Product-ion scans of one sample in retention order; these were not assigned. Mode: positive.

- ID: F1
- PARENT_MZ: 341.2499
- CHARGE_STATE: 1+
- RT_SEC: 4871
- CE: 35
323.3190[100]
135.1075[3]
305.1765[3]
121.0275[3]
149.1164[3]
245.2310[2]
231.0648[2]

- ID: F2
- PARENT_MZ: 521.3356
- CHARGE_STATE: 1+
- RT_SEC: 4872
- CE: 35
184.9900[100]
503.4039[69]

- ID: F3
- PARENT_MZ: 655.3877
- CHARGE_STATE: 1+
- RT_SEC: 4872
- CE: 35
636.5876[100]
637.6431[76]
541.2585[13]
596.6976[12]
633.9664[10]
470.8736[10]
539.5572[10]
603.5166[9]
589.7227[9]
612.4050[9]

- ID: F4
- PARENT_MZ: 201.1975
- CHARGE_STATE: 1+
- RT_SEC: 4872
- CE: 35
131.0382[100]
145.0350[26]
89.0951[12]
95.0128[10]
171.1389[10]
100.9790[8]
159.1034[7]
71.0137[5]
75.0350[5]
115.1005[4]

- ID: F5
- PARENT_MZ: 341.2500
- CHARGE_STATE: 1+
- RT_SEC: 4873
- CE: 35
323.2231[100]
247.1468[6]
135.0517[4]
121.0172[3]
161.0268[2]
147.1093[2]
231.2444[2]

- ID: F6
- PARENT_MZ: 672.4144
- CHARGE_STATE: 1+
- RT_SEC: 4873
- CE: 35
654.4203[100]
653.5765[83]
655.3115[68]
553.8957[33]
569.4088[30]
286.2901[21]
634.3550[15]
602.6045[15]
627.5694[15]
430.1548[15]

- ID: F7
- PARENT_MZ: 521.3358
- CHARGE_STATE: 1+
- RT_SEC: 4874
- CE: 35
185.0065[100]
503.4040[69]
183.9749[2]

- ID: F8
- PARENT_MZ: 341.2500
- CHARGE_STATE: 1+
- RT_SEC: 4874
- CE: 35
323.2617[100]
247.2725[5]
134.9895[4]
305.3063[3]
121.0909[3]
146.9829[2]
217.1422[2]
149.1720[2]

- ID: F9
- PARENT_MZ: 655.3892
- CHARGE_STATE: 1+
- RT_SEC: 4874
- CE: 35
636.6028[100]
637.6125[62]
609.3747[19]
594.9430[15]
619.1804[14]
324.0756[11]
467.3746[9]
581.4663[8]
523.7245[8]
646.6686[7]

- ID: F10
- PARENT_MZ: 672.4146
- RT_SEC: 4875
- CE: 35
653.6232[100]
654.6095[90]
625.2026[38]
587.1133[38]
379.2909[32]
626.3036[31]
632.7213[31]
610.5444[31]
640.1694[29]
326.1113[26]

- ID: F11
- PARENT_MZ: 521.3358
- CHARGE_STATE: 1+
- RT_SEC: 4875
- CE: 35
184.9990[100]
503.4376[54]
504.4200[25]
186.1033[6]

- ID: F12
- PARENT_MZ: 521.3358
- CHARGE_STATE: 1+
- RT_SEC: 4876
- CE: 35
185.0491[100]
503.3893[67]

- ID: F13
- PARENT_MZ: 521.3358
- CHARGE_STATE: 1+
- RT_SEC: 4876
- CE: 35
185.0163[100]
503.4390[58]
504.4045[25]
186.1192[6]

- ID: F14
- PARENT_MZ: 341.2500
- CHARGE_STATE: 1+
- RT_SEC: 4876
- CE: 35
323.2211[100]
135.0863[5]
121.0651[4]
305.2145[3]
217.1892[3]
161.0546[2]
299.0735[2]
231.2347[2]
146.9396[2]
149.0699[2]

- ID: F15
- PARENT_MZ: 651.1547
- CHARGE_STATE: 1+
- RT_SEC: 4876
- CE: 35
271.0968[100]
519.1574[62]
633.4575[7]
433.2540[6]
565.2044[4]
632.3524[4]

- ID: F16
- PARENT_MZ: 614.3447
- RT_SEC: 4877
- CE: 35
595.4088[100]
596.4485[98]
597.3722[75]
578.4158[42]
413.6978[33]
567.7465[31]
573.0414[23]
469.2739[21]
544.9575[20]
590.8367[20]

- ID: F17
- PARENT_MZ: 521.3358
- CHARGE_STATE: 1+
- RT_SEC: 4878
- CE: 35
185.0388[100]
503.4620[66]
184.0857[3]

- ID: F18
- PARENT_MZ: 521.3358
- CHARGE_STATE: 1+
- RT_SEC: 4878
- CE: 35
185.0071[100]
503.4265[47]
504.4887[31]
186.0929[10]

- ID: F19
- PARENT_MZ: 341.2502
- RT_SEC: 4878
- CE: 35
323.2753[100]
247.2160[5]
135.0388[4]
121.0741[3]
147.0250[2]
305.2805[2]
149.0261[2]
161.1118[2]

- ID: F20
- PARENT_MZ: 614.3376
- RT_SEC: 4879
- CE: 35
595.4072[100]
596.4315[54]
597.4412[43]
330.9326[28]
440.0641[24]
568.3619[22]
503.4514[20]
383.4095[20]
513.6938[20]
528.5023[20]

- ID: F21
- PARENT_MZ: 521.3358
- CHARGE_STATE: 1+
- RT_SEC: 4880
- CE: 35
185.0700[100]
503.4252[66]
184.1466[5]

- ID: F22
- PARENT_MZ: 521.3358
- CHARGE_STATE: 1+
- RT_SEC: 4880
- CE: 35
185.0338[100]
503.4710[40]
504.4442[38]
186.1289[11]

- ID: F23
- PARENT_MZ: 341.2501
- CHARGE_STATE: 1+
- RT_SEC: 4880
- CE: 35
323.3148[100]
247.2884[5]
149.0724[4]
135.0741[3]
121.0378[3]
305.2705[3]
341.2516[3]
161.0872[3]
217.1005[2]
109.0264[2]

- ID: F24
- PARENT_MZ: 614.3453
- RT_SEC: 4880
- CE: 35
596.5883[100]
595.5286[98]
597.4738[41]
551.1901[40]
594.8647[39]
540.6134[36]
577.9428[29]
555.3405[28]
554.4194[27]
508.6582[21]

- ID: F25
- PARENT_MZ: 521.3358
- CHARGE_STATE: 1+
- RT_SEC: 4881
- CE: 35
185.0385[100]
505.4614[93]
186.0308[38]
187.0382[24]
503.6088[4]
477.4962[3]
465.3645[2]
514.4536[2]

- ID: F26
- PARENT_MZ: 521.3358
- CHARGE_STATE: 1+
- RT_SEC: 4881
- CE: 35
185.0175[100]
503.4059[65]
183.9741[3]

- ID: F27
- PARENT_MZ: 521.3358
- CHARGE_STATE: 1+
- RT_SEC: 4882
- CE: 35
185.0264[100]
503.4709[45]
504.4547[31]
186.1221[9]

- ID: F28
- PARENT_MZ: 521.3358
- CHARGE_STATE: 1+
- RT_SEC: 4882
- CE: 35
185.0620[100]
505.5203[99]
186.0228[34]
504.5287[23]
187.0272[23]

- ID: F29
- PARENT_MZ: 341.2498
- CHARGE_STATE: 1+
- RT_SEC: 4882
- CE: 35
323.2826[100]
135.0732[5]
121.0875[3]
161.1003[3]
231.1803[3]
149.1637[2]
305.3525[2]

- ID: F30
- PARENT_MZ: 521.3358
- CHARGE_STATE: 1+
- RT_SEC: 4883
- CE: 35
185.1385[100]
503.5591[61]
502.8235[5]
184.1414[3]

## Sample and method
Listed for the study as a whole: Petroselinum crispum, blank sample
Instrument: LTQ-FT (Thermo Fisher Scientific)
Run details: cultivar: Paramount; treatment: cultivation shelf grown, 15N labeled; tissue: shoot; organism: Petroselinum crispum
Study: LC-MS analysis of parsley
